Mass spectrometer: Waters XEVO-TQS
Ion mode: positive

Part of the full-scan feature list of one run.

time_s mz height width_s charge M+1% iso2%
17 356.384 4.0e6 18 - - -
19 372.203 4.5e6 30 - - -
19 112.768 4.2e6 34 - - -
19 488.039 3.5e6 14 - - -
23 355.943 4.2e6 26 - - -
23 356.069 4.0e6 28 - - -
23 355.690 3.7e6 28 - - -
23 281.507 3.4e6 18 - - -
23 488.292 3.3e6 10 - - -
25 189.104 4.7e6 26 - - -
25 115.037 3.9e6 22 - - -
27 171.013 4.2e6 22 - - -
27 280.247 3.4e6 12 - - -
29 84.023 4.6e6 20 - - -
29 488.166 3.6e6 22 - - -
29 194.777 3.6e6 12 - - -
31 429.303 3.4e6 12 - - -
31 91.020 3.2e6 10 - - -
31 84.338 3.2e6 18 - - -
37 414.871 4.3e6 14 - - -
37 251.379 3.3e6 14 - - -
39 113.020 3.9e6 12 - - -
41 83.707 4.3e6 34 - - -
41 488.102 3.7e6 14 - - -
41 131.616 3.3e6 8 - - -
45 326.257 5.6e6 14 - - -
45 326.383 5.6e6 36 - - -
47 250.686 3.9e6 26 - - -
51 228.436 5.7e7 12 - - -
51 279.049 5.2e7 8 - - -
51 279.112 4.9e7 8 - - -
51 278.860 4.9e7 8 - - -
51 278.797 4.8e7 8 - - -
51 279.301 4.6e7 8 - - -
51 278.734 4.2e7 6 - - -
51 279.364 4.1e7 8 - - -
51 278.671 3.9e7 12 - - -
51 414.618 3.0e7 10 - - -
51 95.874 1.8e7 6 - - -
51 96.063 1.8e7 8 - - -
51 96.252 1.8e7 6 - - -
51 282.201 1.7e7 10 - - -
51 282.138 1.7e7 10 - - -
51 282.075 1.6e7 18 - - -
51 283.146 1.0e7 12 - - -
51 414.555 1.0e7 10 - - -
51 283.272 8.8e6 16 - - -
51 283.083 8.6e6 12 - - -
53 238.962 5.0e6 14 - - -
55 85.346 8.9e6 8 - - -
55 223.709 8.6e6 8 - - -
55 194.777 5.7e6 14 - - -
57 186.204 1.4e7 38 - - -
57 131.679 1.1e7 24 - - -
57 131.616 8.9e6 18 - - -
57 150.023 6.4e6 10 - - -
57 244.194 5.5e6 12 - - -
59 141.261 1.6e7 8 - - -
59 131.994 1.4e7 16 - - -
59 186.141 1.2e7 36 - - -
59 132.310 1.2e7 20 - - -
59 251.190 1.0e7 26 - - -
59 251.001 1.0e7 12 - - -
59 184.881 9.7e6 36 - - -
59 132.373 9.7e6 10 - - -
59 184.755 9.1e6 34 - - -
59 250.749 9.1e6 20 - - -
59 251.316 7.9e6 18 - - -
59 131.553 7.9e6 12 - - -
59 243.879 5.8e6 12 - - -
59 150.149 5.8e6 14 - - -
61 149.834 4.9e6 10 - - -
63 211.228 1.2e7 26 - - -
63 210.976 1.2e7 24 - - -
63 211.102 1.2e7 18 - - -
63 211.165 1.2e7 18 - - -
63 211.291 1.2e7 22 - - -
63 210.850 1.2e7 26 - - -
63 211.039 1.2e7 24 - - -
63 210.787 1.1e7 20 - - -
63 211.354 1.0e7 18 - - -
63 210.913 1.0e7 28 - - -
63 211.418 9.7e6 20 - - -
63 210.724 9.7e6 12 - - -
63 197.172 6.1e6 14 - - -
67 259.195 8.4e6 30 - - -
67 259.258 8.0e6 28 - - -
67 370.816 6.7e6 16 - - -
67 149.329 5.7e6 22 - - -
69 258.880 9.6e6 30 - - -
69 213.182 8.2e6 16 - - -
69 213.245 6.9e6 12 - - -
69 461.633 6.8e6 16 - - -
69 212.804 6.2e6 14 - - -
69 461.823 4.9e6 8 - - -
71 366.594 7.9e6 18 - - -
71 212.993 7.3e6 12 - - -
71 111.255 7.1e6 14 - - -
71 371.573 6.9e6 22 - - -
71 163.197 5.8e6 16 - - -
73 260.645 1.0e7 16 - - -
73 185.322 8.6e6 42 - - -
73 111.003 8.1e6 12 - - -
73 111.192 7.7e6 20 - - -
73 111.129 7.6e6 14 - - -
73 111.066 7.6e6 14 - - -
73 185.385 7.3e6 26 - - -
73 110.814 6.4e6 14 - - -
73 240.412 5.8e6 20 - - -
73 240.034 5.8e6 16 - - -
73 281.192 5.2e6 10 - - -
75 127.078 3.4e7 28 - - -
75 127.014 3.3e7 28 - - -
75 127.141 3.3e7 28 - - -
75 127.204 3.1e7 28 - - -
75 127.267 3.1e7 26 - - -
75 126.762 3.0e7 26 - - -
75 126.825 3.0e7 28 - - -
75 126.699 3.0e7 28 - - -
75 126.888 3.0e7 28 - - -
75 127.330 2.6e7 30 - - -
75 94.865 2.5e7 16 - - -
75 94.928 2.4e7 16 - - -
75 94.802 2.4e7 16 - - -
75 126.636 2.3e7 28 - - -
75 95.054 2.2e7 16 - - -
75 95.244 2.1e7 18 - - -
75 126.573 2.0e7 26 - - -
75 127.393 1.5e7 36 - - -
75 261.086 1.3e7 18 - - -
75 261.149 1.3e7 20 - - -
75 260.897 1.3e7 20 - - -
75 261.338 1.2e7 20 - - -
75 94.550 1.2e7 14 - - -
75 261.275 1.2e7 20 - - -
75 261.212 1.2e7 18 - - -
75 260.834 1.2e7 18 - - -
75 126.510 1.2e7 32 - - -
75 260.960 1.2e7 20 - - -
75 95.370 1.1e7 18 - - -
75 260.708 1.1e7 18 - - -
75 127.456 1.1e7 18 - - -
75 260.582 9.8e6 16 - - -
75 261.401 9.1e6 16 - - -
75 110.877 8.0e6 14 - - -
75 148.762 6.5e6 12 - - -
75 110.688 6.1e6 10 - - -
75 258.565 6.0e6 14 - - -
75 240.475 4.9e6 16 - - -
77 126.951 3.3e7 28 - - -
77 94.991 2.4e7 16 - - -
77 94.739 2.1e7 16 - - -
77 95.180 2.1e7 16 - - -
77 95.117 1.9e7 18 - - -
77 94.676 1.7e7 16 - - -
77 95.307 1.6e7 20 - - -
77 94.613 1.4e7 16 - - -
77 260.771 1.2e7 18 - - -
77 261.023 1.2e7 20 - - -
77 259.006 1.0e7 26 - - -
77 113.462 1.0e7 18 - - -
77 258.628 9.4e6 20 - - -
77 185.196 9.3e6 36 - - -
79 112.705 4.1e7 20 - - -
79 112.579 3.0e7 20 - - -
79 258.691 7.9e6 24 - - -
79 96.252 7.4e6 8 - - -
79 95.748 6.0e6 10 - - -
81 113.146 5.3e7 20 - - -
81 113.209 4.7e7 20 - - -
81 97.135 4.0e7 20 - - -
81 97.009 4.0e7 20 - - -
81 96.946 3.9e7 20 - - -
81 97.072 3.9e7 20 - - -
81 97.198 3.8e7 20 - - -
81 96.883 3.6e7 22 - - -
81 96.819 3.6e7 20 - - -
81 96.756 3.6e7 20 - - -
81 97.261 3.6e7 20 - - -
81 96.693 3.3e7 20 - - -
81 97.324 3.1e7 20 - - -
81 96.630 3.0e7 20 - - -
81 96.567 2.3e7 20 - - -
81 97.387 1.9e7 20 - - -
81 140.946 1.8e7 14 - - -
81 141.198 1.8e7 14 - - -
81 141.135 1.8e7 16 - - -
81 140.693 1.5e7 14 - - -
81 141.009 1.5e7 14 - - -
81 141.261 1.5e7 14 - - -
81 140.819 1.5e7 18 - - -
81 141.072 1.5e7 14 - - -
81 96.504 1.5e7 20 - - -
81 141.324 1.4e7 14 - - -
81 140.756 1.4e7 18 - - -
81 140.882 1.3e7 20 - - -
81 186.267 1.3e7 38 - - -
81 140.630 1.2e7 18 - - -
81 141.387 1.1e7 20 - - -
81 185.763 1.1e7 34 - - -
